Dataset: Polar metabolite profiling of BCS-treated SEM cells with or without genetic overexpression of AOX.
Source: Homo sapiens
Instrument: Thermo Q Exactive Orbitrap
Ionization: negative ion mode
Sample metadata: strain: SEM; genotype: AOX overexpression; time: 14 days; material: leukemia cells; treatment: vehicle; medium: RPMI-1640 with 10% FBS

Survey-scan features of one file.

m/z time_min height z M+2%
72.534 18.00 1.1e5 - -
401.080 18.00 1.1e5 - -
400.653 18.00 1.0e5 - -
257.921 18.00 1.0e5 - -
93.861 18.00 9.8e4 - -
628.830 18.02 1.8e5 - -
390.922 18.02 8.2e4 - -
272.921 18.02 1.0e6 - -
719.265 18.02 7.4e5 - -
164.964 18.02 6.5e5 - -
309.951 18.02 5.2e5 - -
683.443 18.02 4.4e5 - -
895.372 18.02 4.0e5 - -
812.748 18.02 3.3e5 - -
408.883 18.02 3.0e5 - -
951.694 18.02 2.6e5 - -
865.730 18.02 2.5e5 - -
122.972 18.02 2.4e5 - -
692.785 18.02 2.2e5 - -
895.707 18.02 2.1e5 - -
163.015 18.02 2.0e5 - -
163.994 18.02 1.9e5 - -
76.200 18.02 1.8e5 - -
840.762 18.02 1.8e5 - -
417.902 18.02 1.6e5 - -
205.974 18.02 1.4e5 - -
85.752 18.02 1.4e5 - -
439.863 18.02 7.2e4 - -
661.449 18.02 7.1e4 - -
403.878 18.04 1.2e5 - -
190.955 18.05 1.0e6 - -
82.975 18.05 9.2e5 - -
526.828 18.05 8.1e5 - -
970.688 18.05 7.9e5 - -
789.408 18.05 7.7e5 - -
633.296 18.05 6.5e5 - -
845.229 18.05 4.7e5 2 -
759.766 18.05 4.5e5 - -
294.886 18.05 3.4e5 - -
134.973 18.05 3.1e5 - -
165.973 18.05 2.7e5 - -
726.778 18.05 2.7e5 - -
138.999 18.05 1.8e5 - -
984.178 18.05 1.7e5 - -
70.313 18.05 1.6e5 - -
248.895 18.05 1.5e5 - -
754.755 18.05 1.4e5 - -
136.983 18.05 1.2e5 - -
100.219 18.05 1.1e5 - -
253.927 18.05 1.1e5 - -
295.034 18.05 1.1e5 - -
100.001 18.05 9.9e4 - -
401.075 18.05 9.7e4 - -
561.320 18.05 9.5e4 - -
359.891 18.05 8.6e4 - -
295.043 18.05 7.3e4 - -
312.939 18.05 6.6e4 - -
277.924 18.06 6.5e5 - -
686.280 18.06 6.1e5 - -
613.301 18.06 5.4e5 - -
269.928 18.06 3.8e5 - -
580.312 18.06 2.8e5 - -
400.923 18.06 2.1e5 - -
294.938 18.06 1.9e5 - -
347.842 18.06 6.7e4 - -
908.710 18.07 1.1e6 - -
144.975 18.07 1.1e6 - -
802.740 18.07 9.0e5 - -
547.827 18.07 6.8e5 - -
931.697 18.07 6.0e5 1 -
560.317 18.07 5.6e5 2 -
792.245 18.07 5.5e5 2 -
228.920 18.07 5.4e5 - -
666.783 18.07 5.3e5 - -
878.214 18.07 3.8e5 - -
944.026 18.07 3.5e5 - -
696.774 18.07 2.8e5 - -
182.989 18.07 2.6e5 - -
167.961 18.07 2.4e5 - -
931.195 18.07 2.3e5 - -
684.112 18.07 1.9e5 - -
388.887 18.07 1.7e5 - -
288.887 18.07 1.6e5 - -
394.852 18.07 1.4e5 - -
454.851 18.07 1.2e5 - -
375.923 18.07 1.0e5 - -
348.911 18.07 8.3e4 - -
615.806 18.07 7.2e4 - -
674.301 18.07 6.8e4 - -
352.945 18.07 6.1e4 - -
484.850 18.09 6.3e5 - -
228.955 18.09 1.6e5 - -
230.936 18.09 1.2e6 - -
864.723 18.09 1.0e6 - -
522.863 18.09 8.3e5 - -
296.908 18.09 7.8e5 1 -
719.767 18.09 7.7e5 1 -
739.261 18.09 7.1e5 2 -
860.052 18.09 6.9e5 - -
442.865 18.09 6.9e5 - -
480.852 18.09 6.7e5 - -
588.836 18.09 6.0e5 - -
91.639 18.09 4.9e5 - -
295.405 18.09 4.2e5 - -
779.763 18.09 3.5e5 - -
400.846 18.09 3.2e5 - -
79.865 18.09 3.1e5 - -
825.063 18.09 2.9e5 - -
228.839 18.09 2.3e5 - -
168.962 18.09 2.2e5 - -
580.813 18.09 2.0e5 - -
931.028 18.09 1.9e5 - -
527.330 18.09 1.9e5 - -
449.861 18.09 1.9e5 - -
315.402 18.09 1.8e5 - -
84.991 18.09 1.6e5 - -
752.759 18.09 1.6e5 - -
188.870 18.09 1.5e5 - -
87.974 18.09 1.4e5 - -
363.886 18.09 1.4e5 - -
102.990 18.09 1.3e5 - -
294.768 18.09 1.2e5 - -
73.727 18.09 9.8e4 - -
614.303 18.09 9.4e4 - -
282.940 18.09 8.2e4 - -
161.045 18.09 8.0e4 - -
277.144 18.09 7.7e4 - -
93.019 18.09 7.3e4 - -
509.841 18.09 5.5e4 - -
164.978 18.12 9.4e5 - -
825.230 18.12 5.6e5 - -
803.073 18.12 4.5e5 - -
203.986 18.12 3.7e5 - -
789.742 18.12 3.6e5 - -
294.890 18.12 2.8e5 - -
706.783 18.12 2.7e5 - -
156.955 18.12 2.4e5 - -
122.972 18.12 2.2e5 - -
719.098 18.12 2.0e5 - -
246.942 18.12 1.7e5 - -
73.978 18.12 1.7e5 - -
885.728 18.12 1.5e5 - -
76.200 18.12 1.3e5 - -
306.922 18.12 1.3e5 - -
284.958 18.12 1.2e5 - -
293.919 18.12 1.0e5 - -
694.804 18.14 1.5e5 - -
228.913 18.14 1.5e5 - -
171.960 18.14 5.1e5 - -
878.715 18.14 2.7e5 - -
244.963 18.14 2.6e5 - -
377.910 18.14 1.9e5 - -
242.947 18.14 1.9e5 - -
271.945 18.14 1.8e5 - -
338.930 18.14 1.1e5 - -
72.535 18.14 1.0e5 - -
439.862 18.14 8.8e4 - -
122.024 18.14 8.5e4 - -
481.887 18.14 7.2e4 - -
654.301 18.14 6.7e4 - -
286.974 18.14 6.4e4 - -
489.853 18.16 1.1e5 - -
188.932 18.17 2.5e5 - -
163.015 18.17 2.0e5 - -
82.973 18.17 1.9e5 - -
229.025 18.17 1.8e5 - -
70.313 18.17 1.1e5 - -
401.084 18.17 8.1e4 - -
272.946 18.17 7.0e4 - -
527.830 18.17 6.4e4 - -
230.926 18.17 5.8e4 - -
313.917 18.17 5.6e4 - -
402.372 18.19 6.7e4 - -
392.938 18.19 5.3e4 - -
188.930 18.19 2.1e5 - -
412.886 18.19 1.1e5 - -
478.857 18.19 1.0e5 - -
444.894 18.19 8.9e4 - -
540.819 18.19 8.9e4 - -
312.939 18.19 6.9e4 - -
228.901 18.19 6.1e4 - -
378.885 18.19 5.7e4 - -
294.859 18.21 5.5e4 - -
218.968 18.22 1.6e5 - -
325.184 18.22 1.3e5 - -
466.989 18.22 7.8e4 - -
172.958 18.24 2.3e5 - -
122.972 18.24 1.9e5 - -
984.180 18.24 7.6e4 - -
266.929 18.26 1.6e5 - -
228.841 18.26 1.3e5 - -
182.923 18.26 1.1e5 - -
137.024 18.29 5.7e4 - -
966.017 18.31 1.6e5 - -
71.014 18.31 1.0e5 - -
200.957 18.31 1.0e5 - -
123.004 18.31 9.1e4 - -
262.907 18.31 6.9e4 - -
138.020 18.34 8.9e5 - -
102.990 18.34 7.3e4 - -
162.905 18.34 7.3e4 - -
461.837 18.34 6.6e4 - -
673.769 18.36 1.9e5 1 -
162.953 18.36 1.7e5 - -
693.765 18.36 1.5e5 1 -
620.785 18.36 1.5e5 1 -
852.714 18.36 1.2e5 - -
799.730 18.36 1.2e5 - -
808.062 18.36 7.4e4 - -
222.915 18.36 7.1e4 - -
122.931 18.36 6.0e4 - -
830.052 18.36 5.3e4 - -
640.782 18.38 1.5e5 - -
840.705 18.39 2.7e5 - -
375.869 18.39 2.6e5 1 -
746.746 18.39 1.5e5 - -
726.750 18.39 1.5e5 - -
779.733 18.39 1.3e5 - -
832.714 18.39 1.1e5 - -
188.949 18.39 7.3e4 - -
229.022 18.39 6.1e4 - -
355.873 18.41 3.3e5 1 -
628.773 18.41 3.2e5 1 9
668.764 18.41 8.8e4 - -
587.798 18.41 7.1e4 - -
456.834 18.41 8.1e5 1 -
408.855 18.41 4.4e5 1 -
562.800 18.41 2.7e5 - -
734.737 18.41 2.2e5 - -
946.670 18.41 1.4e5 - -
567.801 18.41 1.0e5 - -
156.943 18.41 7.4e4 - -
115.003 18.41 5.4e4 - -
522.805 18.43 4.7e5 1 -
681.756 18.43 1.0e5 1 -
432.873 18.43 6.2e4 - -
595.785 18.43 5.5e4 - -
116.928 18.44 5.0e5 - -
392.881 18.44 1.1e5 - -
648.769 18.44 9.6e4 1 -
284.898 18.44 9.2e4 - -
636.760 18.44 7.1e4 - -
93.019 18.44 6.1e4 - -
117.929 18.44 5.9e4 - -
272.900 18.44 5.1e4 - -
644.746 18.46 1.5e5 1 18
326.909 18.46 9.9e4 - -
383.856 18.46 6.4e4 - -
656.755 18.46 5.8e4 - -
538.779 18.46 1.9e5 - -
286.916 18.46 1.5e5 - -
856.680 18.46 1.4e5 - -
750.713 18.46 1.4e5 - -
363.860 18.46 1.2e5 - -
578.773 18.46 1.1e5 - -
220.944 18.46 9.6e4 - -
288.895 18.46 9.1e4 - -
689.743 18.46 7.1e4 - -
583.776 18.46 6.2e4 - -
474.806 18.46 5.9e4 - -
697.729 18.46 5.3e4 - -
432.816 18.49 5.9e5 1 11
472.808 18.49 3.5e5 - -
424.829 18.49 1.4e5 - -
180.932 18.49 1.2e5 - -
766.688 18.49 8.8e4 - -
619.748 18.49 5.7e4 - -
134.985 18.49 5.4e4 - -
366.844 18.51 7.1e5 1 12
660.720 18.51 1.0e5 1 24
594.747 18.51 8.2e4 - -
326.852 18.52 1.2e6 1 13
488.782 18.52 2.5e5 - -
554.755 18.52 1.9e5 - -
161.957 18.52 1.5e5 - -
610.723 18.52 9.0e4 - -
676.696 18.52 7.5e4 1 30
342.883 18.52 6.6e4 - -
490.780 18.52 6.1e4 - -
798.635 18.52 5.6e4 - -
448.790 18.54 4.0e5 1 21
140.940 18.54 1.9e5 - -
570.729 18.54 1.5e5 - -
156.952 18.54 1.5e5 - -
200.942 18.54 1.5e5 - -
180.952 18.54 1.1e5 - -
304.869 18.54 9.4e4 - -
302.890 18.54 7.8e4 - -
506.754 18.54 5.8e4 - -
382.818 18.56 4.6e5 1 22
504.755 18.56 1.7e5 - -
692.671 18.56 7.7e4 1 30
342.826 18.57 8.3e5 1 21
398.792 18.57 3.6e5 - -
464.763 18.57 3.1e5 1 26
194.908 18.57 2.2e5 - -
708.643 18.57 6.6e4 - -
626.697 18.57 6.2e4 - -
520.729 18.59 1.3e5 - -
586.703 18.59 1.2e5 - -
602.676 18.59 1.1e5 - -
167.038 18.59 6.2e4 - -
400.790 18.62 1.1e5 - -
604.674 18.62 5.6e4 - -
724.617 18.62 5.5e4 - -
358.799 18.64 6.8e5 1 -
480.737 18.64 2.9e5 1 42
458.756 18.64 5.5e4 - -
87.045 18.64 3.4e5 - -
414.766 18.64 3.3e5 - -
156.913 18.64 1.6e5 - -
320.844 18.64 1.4e5 - -
97.984 18.64 9.0e4 - -
114.980 18.64 7.9e4 - -
338.816 18.64 7.2e4 - -
580.695 18.64 6.2e4 - -
310.878 18.66 2.6e5 - -
536.703 18.66 1.1e5 - -
198.905 18.67 1.2e6 - -
95.986 18.67 1.2e6 - -
139.975 18.67 1.0e6 - -
238.859 18.67 7.7e5 - -
360.797 18.67 1.9e5 - -
200.903 18.67 1.6e5 - -
141.974 18.67 7.5e4 - -
119.002 18.67 6.9e4 - -
240.857 18.67 6.1e4 - -
298.862 18.67 5.6e4 - -
196.926 18.67 5.6e4 - -
496.711 18.69 2.4e5 1 45
416.764 18.69 1.1e5 - -
618.652 18.69 9.2e4 - -
552.677 18.69 8.0e4 - -
596.668 18.69 7.5e4 - -
154.915 18.70 1.1e6 - -
336.818 18.70 2.9e5 - -
74.968 18.70 1.3e5 - -
436.773 18.70 9.1e4 - -
292.827 18.72 7.5e5 1 28
374.773 18.72 4.3e5 1 31
430.740 18.72 1.9e5 - -
514.683 18.72 7.9e4 - -
432.738 18.72 7.2e4 - -
116.928 18.72 1.3e5 - -
93.019 18.72 7.1e4 - -
172.917 18.72 6.8e4 - -
177.931 18.72 6.0e4 - -
216.916 18.72 5.2e4 - -
244.906 18.74 2.8e5 - -
326.852 18.74 2.4e5 - -
310.877 18.74 1.8e5 - -
366.844 18.74 1.2e5 - -
448.790 18.74 8.1e4 - -
512.685 18.77 1.3e5 - -
634.626 18.77 7.5e4 - -
612.644 18.77 5.5e4 - -
474.729 18.82 6.4e4 - -
129.019 18.82 3.2e5 - -
116.928 18.88 1.4e5 - -
244.906 18.90 2.3e5 - -
188.939 18.90 9.6e4 - -
99.009 18.96 2.2e5 - -
112.988 19.01 5.2e4 - -
448.790 19.08 7.8e4 - -
326.852 19.13 1.6e5 - -
432.816 19.14 5.4e4 - -
244.906 19.16 2.0e5 - -
310.878 19.16 1.2e5 - -
366.844 19.16 9.5e4 - -
99.009 19.22 2.0e5 - -
93.019 19.35 5.3e4 - -
350.870 19.37 8.5e4 - -
334.896 19.37 7.9e4 - -
400.868 19.37 5.2e4 - -
99.009 19.40 2.2e5 - -
87.045 19.42 2.8e5 - -
115.076 19.48 6.5e5 - -
121.029 19.84 6.1e5 - -
87.045 19.84 3.1e5 - -
